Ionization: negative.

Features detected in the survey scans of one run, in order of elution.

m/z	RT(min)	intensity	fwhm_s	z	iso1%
394.842	0.05	1.7e1	8	-	-
145.904	0.10	1.3e1	8	-	-
258.826	0.12	6.6e0	7	-	-
102.953	0.14	8.6e0	10	-	-
558.661	0.15	4.1e0	9	-	-
140.906	0.17	1.0e1	13	-	-
649.693	0.17	5.1e0	7	-	-
310.784	0.19	1.2e1	7	-	-
148.904	0.19	1.1e1	13	-	-
320.764	0.19	6.1e0	10	-	-
521.732	0.19	2.4e0	11	-	-
449.695	0.20	7.1e0	9	-	-
220.831	0.24	1.5e1	8	-	-
144.897	0.27	1.5e1	15	-	-
103.926	0.27	5.1e0	13	-	-
142.899	0.29	1.2e1	10	-	-
523.707	0.31	5.1e0	10	-	-
301.801	0.32	1.7e1	10	-	-
145.900	0.32	1.1e1	8	-	-
496.743	0.32	7.5e0	6	-	-
190.940	0.32	7.1e0	7	-	-
218.832	0.34	1.3e1	11	-	-
538.708	0.34	9.1e0	8	-	-
140.902	0.36	1.3e1	9	-	-
360.732	0.36	1.2e1	8	-	-
324.754	0.36	9.1e0	11	-	-
442.726	0.36	5.4e0	6	-	-
450.684	0.37	7.1e0	6	-	-
192.896	0.37	5.2e0	11	-	-
190.892	0.43	1.5e1	13	-	-
184.896	0.43	1.1e1	9	-	-
356.724	0.44	3.0e0	11	-	-
102.941	0.48	1.1e1	16	-	-
140.905	0.48	9.1e0	5	-	-
116.929	0.48	8.1e0	7	-	-
412.770	0.48	7.1e0	7	-	-
218.837	0.49	1.4e1	20	-	-
390.824	0.49	9.1e0	8	-	-
359.736	0.51	7.1e0	5	-	-
296.801	0.51	7.1e0	10	-	-
148.904	0.53	1.0e1	11	-	-
308.883	0.53	7.1e0	7	-	-
146.947	0.53	6.2e0	6	-	-
220.833	0.54	1.4e1	18	-	-
190.895	0.54	1.1e1	9	-	-
449.774	0.54	5.1e0	7	-	-
224.832	0.54	3.0e0	9	-	-
344.864	0.56	1.7e1	9	-	-
143.900	0.56	1.6e1	11	-	-
189.894	0.56	9.1e0	11	-	-
259.837	0.56	7.1e0	7	-	-
303.796	0.58	1.6e1	13	-	-
216.830	0.63	9.1e0	7	-	-
112.990	1.05	1.5e1	5	-	-
131.084	1.07	9.1e0	7	-	-
432.968	1.12	1.4e1	4	-	-
302.793	1.16	1.2e1	9	-	-
190.892	1.17	1.5e1	11	-	-
143.902	1.17	1.3e1	8	-	-
304.796	1.19	1.5e1	12	-	-
247.945	1.26	1.7e1	20	-	-
305.793	1.26	1.1e1	7	-	-
127.055	1.26	6.1e0	10	-	-
240.874	1.28	1.4e1	6	-	-
347.051	1.34	1.6e1	5	-	-
452.038	1.34	1.5e1	7	-	-
146.906	1.36	9.1e0	6	-	-
365.997	1.41	1.5e1	6	-	-
305.797	1.43	1.6e1	5	-	-
291.084	1.43	1.1e1	5	-	-
668.072	1.43	7.3e0	9	-	-
664.927	1.43	5.2e0	16	-	-
399.956	1.46	1.6e1	8	-	-
488.885	1.46	9.1e0	5	-	-
793.946	1.48	7.3e0	5	-	-
143.904	1.50	1.5e1	17	-	-
142.902	1.51	1.2e1	8	-	-
579.019	1.53	1.1e1	8	-	-
554.962	1.53	9.1e0	9	-	-
530.974	1.55	1.4e1	11	-	-
439.205	1.55	8.5e0	7	-	-
242.121	1.58	1.3e1	10	-	-
591.927	1.60	7.5e0	9	-	-
436.914	1.62	1.5e1	7	-	-
140.902	1.62	9.1e0	7	-	-
190.892	1.63	8.6e0	5	-	-
509.060	1.67	5.9e0	9	-	-
247.940	1.68	1.7e1	8	-	-
452.899	1.68	7.1e0	5	-	-
451.881	1.68	7.1e0	6	-	-
144.901	1.77	1.4e1	11	-	-
144.070	1.77	1.4e1	4	-	-
172.064	1.79	1.6e1	7	-	-
194.059	1.80	1.7e1	7	-	-
565.929	1.80	1.0e1	7	-	-
148.905	1.90	1.1e1	21	-	-
142.900	1.94	1.3e1	18	-	-
140.901	1.94	1.1e1	7	-	-
306.797	1.96	1.7e1	8	-	-
303.785	1.96	1.2e1	7	-	-
